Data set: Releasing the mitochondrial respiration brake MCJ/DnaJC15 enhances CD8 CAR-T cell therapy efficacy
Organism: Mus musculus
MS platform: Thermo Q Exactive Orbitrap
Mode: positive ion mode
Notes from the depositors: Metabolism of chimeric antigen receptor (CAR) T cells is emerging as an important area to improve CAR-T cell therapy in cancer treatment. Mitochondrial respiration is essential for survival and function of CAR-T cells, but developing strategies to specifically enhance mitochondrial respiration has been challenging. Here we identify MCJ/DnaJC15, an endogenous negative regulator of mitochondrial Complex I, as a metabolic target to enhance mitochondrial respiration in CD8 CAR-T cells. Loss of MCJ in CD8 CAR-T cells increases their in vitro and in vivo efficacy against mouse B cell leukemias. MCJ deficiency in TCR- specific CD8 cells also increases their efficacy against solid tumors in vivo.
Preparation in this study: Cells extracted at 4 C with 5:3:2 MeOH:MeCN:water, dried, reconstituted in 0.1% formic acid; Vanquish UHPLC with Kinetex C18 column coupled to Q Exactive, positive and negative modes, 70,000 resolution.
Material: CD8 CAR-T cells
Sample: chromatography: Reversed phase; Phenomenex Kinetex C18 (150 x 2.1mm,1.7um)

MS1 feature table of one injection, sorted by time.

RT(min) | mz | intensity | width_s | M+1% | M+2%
1.34 | 139.963 | 7.4e4 | 41 | - | -
1.34 | 249.939 | 5.7e4 | 31 | - | -
1.34 | 179.029 | 4.2e4 | 3 | - | -
1.35 | 102.034 | 1.2e6 | 11 | - | -
1.35 | 130.008 | 1.1e6 | 19 | - | -
1.35 | 167.013 | 2.6e5 | 61 | 7 | -
1.35 | 151.035 | 1.7e5 | 56 | - | -
1.36 | 147.031 | 7.6e4 | 41 | - | -
1.36 | 202.078 | 8.7e5 | 6 | - | -
1.36 | 73.532 | 5.2e5 | 43 | - | -
1.37 | 183.988 | 6.8e4 | 35 | - | -
1.38 | 118.528 | 2.1e5 | 35 | - | -
1.38 | 148.977 | 2.1e5 | 57 | - | -
1.39 | 182.985 | 1.1e6 | 21 | - | -
1.39 | 173.030 | 6.0e5 | 43 | - | -
1.39 | 185.983 | 3.9e4 | 41 | - | -
1.39 | 209.981 | 6.2e4 | 34 | - | -
1.39 | 204.089 | 3.7e4 | 6 | - | -
1.39 | 91.028 | 1.9e5 | 18 | - | -
1.39 | 162.998 | 9.6e4 | 48 | - | -
1.39 | 158.007 | 4.4e4 | 15 | - | -
1.39 | 142.962 | 4.0e4 | 35 | - | -
1.40 | 159.969 | 2.8e5 | 43 | - | -
1.40 | 99.531 | 2.8e5 | 57 | - | -
1.40 | 97.992 | 5.1e4 | 53 | - | -
1.41 | 111.969 | 6.7e4 | 40 | - | -
1.41 | 209.092 | 6.7e4 | 3 | - | -
1.41 | 149.060 | 6.4e4 | 3 | - | -
1.42 | 120.081 | 8.9e5 | 3 | 8 | -
1.42 | 180.990 | 7.3e4 | 42 | - | -
1.42 | 99.512 | 9.6e5 | 2 | - | -
1.42 | 380.149 | 7.6e4 | 3 | - | -
1.42 | 131.049 | 3.9e4 | 2 | - | -
1.43 | 202.078 | 8.8e5 | 9 | - | -
1.43 | 87.004 | 1.8e5 | 43 | - | -
1.43 | 157.084 | 5.5e4 | 3 | - | -
1.43 | 83.536 | 1.3e5 | 47 | - | -
1.43 | 79.018 | 6.6e5 | 55 | - | -
1.44 | 199.997 | 2.7e5 | 42 | - | -
1.44 | 104.009 | 5.1e4 | 46 | - | -
